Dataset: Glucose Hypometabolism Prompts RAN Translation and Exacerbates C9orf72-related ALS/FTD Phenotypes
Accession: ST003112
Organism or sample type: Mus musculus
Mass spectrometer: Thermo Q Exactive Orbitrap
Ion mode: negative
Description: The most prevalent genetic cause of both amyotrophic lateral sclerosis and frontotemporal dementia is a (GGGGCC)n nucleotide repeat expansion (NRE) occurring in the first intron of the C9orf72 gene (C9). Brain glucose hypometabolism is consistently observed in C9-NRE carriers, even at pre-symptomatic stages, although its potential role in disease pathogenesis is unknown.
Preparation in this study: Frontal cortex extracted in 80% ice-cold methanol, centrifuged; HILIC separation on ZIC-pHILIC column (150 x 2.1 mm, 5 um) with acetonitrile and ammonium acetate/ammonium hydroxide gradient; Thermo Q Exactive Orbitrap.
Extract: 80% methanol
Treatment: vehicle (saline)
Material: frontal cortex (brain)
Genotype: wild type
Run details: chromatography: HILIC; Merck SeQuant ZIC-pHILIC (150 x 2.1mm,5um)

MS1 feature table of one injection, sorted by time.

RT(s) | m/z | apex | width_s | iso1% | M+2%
844 | 165.040 | 2.7e4 | 70 | - | -
844 | 521.019 | 1.9e4 | 11 | - | -
846 | 657.095 | 1.1e5 | 10 | - | -
846 | 303.098 | 6.7e4 | 18 | - | -
846 | 303.222 | 5.0e4 | 18 | - | -
846 | 303.107 | 4.2e4 | 18 | - | -
846 | 502.983 | 2.6e4 | 20 | - | -
846 | 226.036 | 2.4e4 | 20 | - | -
846 | 127.076 | 2.2e4 | 70 | - | -
846 | 679.077 | 1.8e4 | 8 | - | -
846 | 441.082 | 1.8e4 | 14 | - | -
847 | 270.102 | 1.9e5 | 310 | - | -
847 | 313.004 | 7.9e4 | 36 | - | -
847 | 125.900 | 5.2e4 | 15 | - | -
847 | 665.068 | 4.9e4 | 14 | - | -
847 | 479.037 | 4.0e4 | 15 | - | -
847 | 400.066 | 3.8e4 | 14 | - | -
847 | 472.963 | 3.6e4 | 11 | - | -
847 | 539.004 | 3.5e4 | 22 | - | -
847 | 534.045 | 2.9e4 | 11 | - | -
847 | 139.051 | 2.8e4 | 266 | - | -
847 | 563.103 | 2.3e4 | 6 | - | -
847 | 256.236 | 2.1e4 | 126 | - | -
847 | 120.994 | 2.0e4 | 17 | - | -
847 | 175.061 | 1.9e4 | 26 | - | -
848 | 175.998 | 2.1e5 | 13 | 11 | -
848 | 374.986 | 1.3e5 | 14 | - | -
848 | 450.981 | 3.7e4 | 14 | - | -
848 | 258.975 | 2.0e4 | 63 | - | -
848 | 243.062 | 1.8e4 | 15 | - | -
849 | 329.028 | 5.3e4 | 13 | - | -
849 | 198.004 | 3.8e4 | 15 | - | -
849 | 100.986 | 3.2e4 | 107 | - | -
849 | 386.986 | 2.9e4 | 39 | - | -
849 | 294.029 | 2.5e4 | 15 | - | -
849 | 318.094 | 2.5e4 | 10 | - | -
849 | 89.027 | 2.5e4 | 19 | - | -
849 | 555.026 | 2.2e4 | 27 | - | -
849 | 137.987 | 1.8e4 | 45 | - | -
849 | 129.032 | 1.7e4 | 9 | - | -
851 | 430.981 | 2.9e4 | 13 | - | -
851 | 214.996 | 2.7e4 | 16 | - | -
851 | 168.067 | 2.0e4 | 69 | - | -
851 | 130.014 | 1.9e4 | 52 | - | -
852 | 192.067 | 1.8e4 | 72 | - | -
852 | 130.042 | 1.7e4 | 24 | - | -
853 | 159.114 | 9.5e4 | 18 | - | -
853 | 593.158 | 6.1e4 | 12 | 32 | -
855 | 314.880 | 2.2e4 | 21 | - | -
856 | 330.902 | 1.3e5 | 13 | - | -
856 | 387.045 | 4.6e4 | 10 | - | -
856 | 253.924 | 2.6e4 | 14 | - | -
856 | 168.030 | 2.5e4 | 108 | - | -
856 | 390.869 | 1.9e4 | 8 | - | -
857 | 229.046 | 2.2e5 | 10 | 10 | -
857 | 234.914 | 1.4e5 | 14 | - | -
857 | 312.891 | 1.1e5 | 14 | 15 | -
857 | 348.912 | 5.5e4 | 14 | - | -
857 | 175.946 | 2.5e4 | 14 | - | -
857 | 331.901 | 2.2e4 | 8 | - | -
857 | 408.879 | 2.1e4 | 9 | - | -
857 | 426.890 | 2.0e4 | 9 | - | -
857 | 185.057 | 1.8e4 | 98 | - | -
857 | 282.958 | 1.8e4 | 13 | - | -
860 | 122.025 | 1.6e5 | 31 | - | -
860 | 306.005 | 1.2e5 | 12 | - | -
860 | 457.050 | 4.8e4 | 8 | - | -
860 | 125.900 | 3.7e4 | 21 | - | -
860 | 340.931 | 1.9e4 | 9 | - | -
861 | 471.066 | 1.9e5 | 10 | 18 | -
861 | 262.953 | 9.2e4 | 13 | - | -
861 | 254.991 | 4.4e4 | 12 | - | -
861 | 535.084 | 3.8e4 | 17 | - | -
861 | 351.057 | 3.3e4 | 12 | - | -
861 | 519.994 | 3.1e4 | 12 | - | -
861 | 115.051 | 2.3e4 | 266 | - | -
862 | 244.952 | 1.8e5 | 12 | - | -
862 | 288.950 | 1.8e5 | 17 | - | -
862 | 210.972 | 1.5e5 | 16 | - | -
862 | 78.959 | 1.4e5 | 18 | - | -
862 | 322.930 | 1.2e5 | 10 | - | -
862 | 366.927 | 8.9e4 | 12 | 21 | -
862 | 287.953 | 5.1e4 | 17 | - | -
862 | 209.976 | 3.6e4 | 17 | - | -
862 | 400.907 | 2.6e4 | 9 | - | -
862 | 345.024 | 2.3e4 | 7 | - | -
862 | 289.949 | 2.1e4 | 16 | - | -
862 | 561.976 | 2.0e4 | 14 | - | -
862 | 444.904 | 2.0e4 | 10 | - | -
864 | 387.035 | 1.5e5 | 12 | - | -
864 | 463.999 | 7.2e4 | 14 | - | -
864 | 226.942 | 3.9e4 | 10 | - | -
864 | 365.930 | 1.9e4 | 17 | - | -
865 | 626.052 | 2.7e4 | 14 | - | -
865 | 132.995 | 2.6e4 | 10 | - | -
865 | 270.940 | 1.8e4 | 14 | - | -
866 | 604.070 | 2.9e5 | 14 | 21 | -
866 | 275.017 | 1.1e5 | 20 | - | -
866 | 270.938 | 3.1e4 | 12 | - | -
866 | 170.991 | 2.0e4 | 12 | - | -
